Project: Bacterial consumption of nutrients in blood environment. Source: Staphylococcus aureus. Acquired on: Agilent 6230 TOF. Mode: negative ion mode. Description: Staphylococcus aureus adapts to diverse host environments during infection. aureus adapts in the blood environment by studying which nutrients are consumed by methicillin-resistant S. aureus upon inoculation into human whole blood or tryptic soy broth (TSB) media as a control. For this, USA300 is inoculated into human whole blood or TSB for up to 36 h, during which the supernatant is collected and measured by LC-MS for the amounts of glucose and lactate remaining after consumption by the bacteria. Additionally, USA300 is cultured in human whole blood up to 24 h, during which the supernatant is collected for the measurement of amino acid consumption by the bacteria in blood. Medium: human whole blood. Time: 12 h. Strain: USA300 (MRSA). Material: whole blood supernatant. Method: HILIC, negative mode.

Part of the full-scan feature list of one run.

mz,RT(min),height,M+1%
206.960,22.43,7.0e3,-
484.873,22.43,7.0e3,-
424.890,22.43,6.6e3,-
217.019,22.43,6.2e3,-
116.958,22.43,6.0e3,-
498.841,22.45,6.8e3,-
318.933,22.48,8.9e3,-
294.898,22.48,8.8e3,-
190.938,22.48,6.1e3,-
1038.013,22.50,8.3e3,-
407.901,22.51,6.0e3,-
522.827,22.53,9.1e3,-
236.948,22.53,7.2e3,-
420.861,22.55,5.8e3,-
1038.000,22.56,9.6e3,-
175.964,22.56,7.7e3,-
452.863,22.56,5.8e3,-
209.933,22.58,1.9e4,-
414.886,22.58,9.4e3,-
268.971,22.58,6.5e3,-
209.969,22.60,1.9e4,-
454.860,22.60,7.1e3,-
284.943,22.61,8.4e3,-
352.913,22.61,8.1e3,-
211.956,22.63,9.8e3,-
444.887,22.63,9.5e3,-
466.872,22.63,7.6e3,-
528.838,22.65,6.3e3,-
590.802,22.66,6.4e3,-
206.957,22.68,7.0e3,-
209.954,22.70,2.0e4,-
474.882,22.70,8.2e3,-
290.936,22.71,1.1e4,-
448.862,22.71,6.0e3,-
342.990,22.73,1.2e4,-
490.877,22.73,9.8e3,-
462.848,22.73,7.8e3,-
276.925,22.75,7.4e3,-
422.860,22.75,6.4e3,-
315.926,22.75,6.1e3,-
196.942,22.76,1.2e4,-
111.869,22.76,1.1e4,-
152.982,22.76,8.4e3,-
312.907,22.76,7.9e3,-
514.851,22.78,5.9e3,-
155.004,22.80,2.8e4,-
500.854,22.80,6.4e3,-
290.933,22.81,1.1e4,-
211.954,22.83,1.1e4,-
460.864,22.83,8.0e3,-
284.945,22.83,8.0e3,-
258.920,22.83,7.4e3,-
116.953,22.83,6.7e3,-
424.887,22.85,7.3e3,-
482.859,22.85,6.5e3,-
530.831,22.85,6.3e3,-
544.831,22.85,6.0e3,-
534.844,22.88,5.9e3,-
212.957,22.91,1.4e4,-
338.901,22.91,7.0e3,-
312.904,22.93,7.8e3,-
398.906,22.93,6.8e3,-
456.874,22.95,8.1e3,-
582.846,22.95,7.2e3,-
360.888,22.95,7.2e3,-
322.921,22.96,6.7e3,-
407.899,22.96,6.3e3,-
196.946,22.98,1.1e4,-
294.898,22.98,9.0e3,-
137.007,22.98,7.7e3,-
358.899,22.98,6.8e3,-
473.891,22.98,6.4e3,-
217.019,22.98,6.3e3,-
222.952,22.98,6.3e3,-
299.935,22.98,5.9e3,-
474.879,23.00,8.2e3,-
276.923,23.01,8.1e3,-
422.856,23.01,6.5e3,-
315.926,23.03,6.7e3,-
424.886,23.03,6.7e3,-
289.941,23.05,9.5e3,-
294.948,23.05,7.6e3,-
528.838,23.05,6.1e3,-
209.969,23.08,1.7e4,-
205.960,23.08,8.4e3,-
336.926,23.08,6.7e3,-
362.882,23.10,1.6e4,27
422.861,23.10,7.2e3,-
452.857,23.11,7.4e3,-
252.931,23.11,7.2e3,-
468.869,23.11,6.2e3,-
322.920,23.13,8.0e3,-
444.891,23.15,8.2e3,-
460.864,23.15,6.7e3,-
524.827,23.15,6.6e3,-
206.959,23.16,8.0e3,-
322.923,23.16,6.6e3,-
1037.992,23.18,8.7e3,-
252.935,23.20,7.5e3,-
335.926,23.20,7.3e3,-
448.859,23.20,6.2e3,-
544.838,23.20,5.8e3,-
155.004,23.21,2.7e4,-
258.924,23.21,8.1e3,-
534.854,23.21,6.1e3,-
284.940,23.25,8.4e3,-
209.969,23.26,1.7e4,-
212.952,23.26,1.3e4,-
414.887,23.26,8.9e3,-
205.963,23.26,7.1e3,-
111.861,23.28,1.1e4,-
456.884,23.28,7.1e3,-
484.874,23.28,6.9e3,-
250.963,23.30,8.9e3,-
276.925,23.30,7.3e3,-
505.882,23.31,6.8e3,-
484.869,23.31,6.8e3,-
474.885,23.33,8.8e3,-
318.933,23.33,8.5e3,-
258.920,23.33,7.6e3,-
116.956,23.33,7.5e3,-
590.797,23.33,6.2e3,-
456.878,23.35,6.8e3,-
443.898,23.35,6.5e3,-
336.919,23.36,6.7e3,-
460.869,23.38,7.4e3,-
155.008,23.40,2.6e4,-
1038.008,23.40,8.5e3,-
466.869,23.40,7.4e3,-
195.939,23.41,7.8e3,-
454.859,23.41,6.9e3,-
448.865,23.41,6.0e3,-
514.840,23.41,6.0e3,-
209.933,23.43,2.1e4,-
90.137,23.43,1.4e4,-
335.925,23.43,8.6e3,-
252.930,23.43,7.0e3,-
234.920,23.46,9.3e3,-
137.006,23.46,7.1e3,-
354.923,23.48,1.0e4,-
486.869,23.48,9.2e3,-
217.018,23.48,6.1e3,-
237.950,23.50,6.3e3,-
482.858,23.50,6.1e3,-
211.956,23.51,9.8e3,-
400.900,23.51,5.9e3,-
498.836,23.53,6.2e3,-
490.879,23.55,9.1e3,-
276.926,23.55,8.3e3,-
446.874,23.55,7.3e3,-
500.852,23.55,6.8e3,-
145.047,23.58,6.0e3,-
514.841,23.58,5.9e3,-
592.802,23.58,5.8e3,-
234.917,23.60,8.9e3,-
358.907,23.60,5.9e3,-
211.960,23.61,1.1e4,-
221.955,23.61,7.4e3,-
590.804,23.63,6.2e3,-
211.953,23.65,9.7e3,-
360.889,23.65,9.2e3,-
462.850,23.65,7.9e3,-
276.922,23.66,7.2e3,-
454.863,23.68,7.3e3,-
338.898,23.68,6.0e3,-
352.918,23.71,8.8e3,-
258.920,23.71,7.0e3,-
195.936,23.73,7.3e3,-
514.848,23.73,5.9e3,-
354.925,23.76,1.1e4,-
444.891,23.76,8.7e3,-
268.973,23.81,6.4e3,-
506.868,23.83,8.6e3,-
454.856,23.86,8.1e3,-
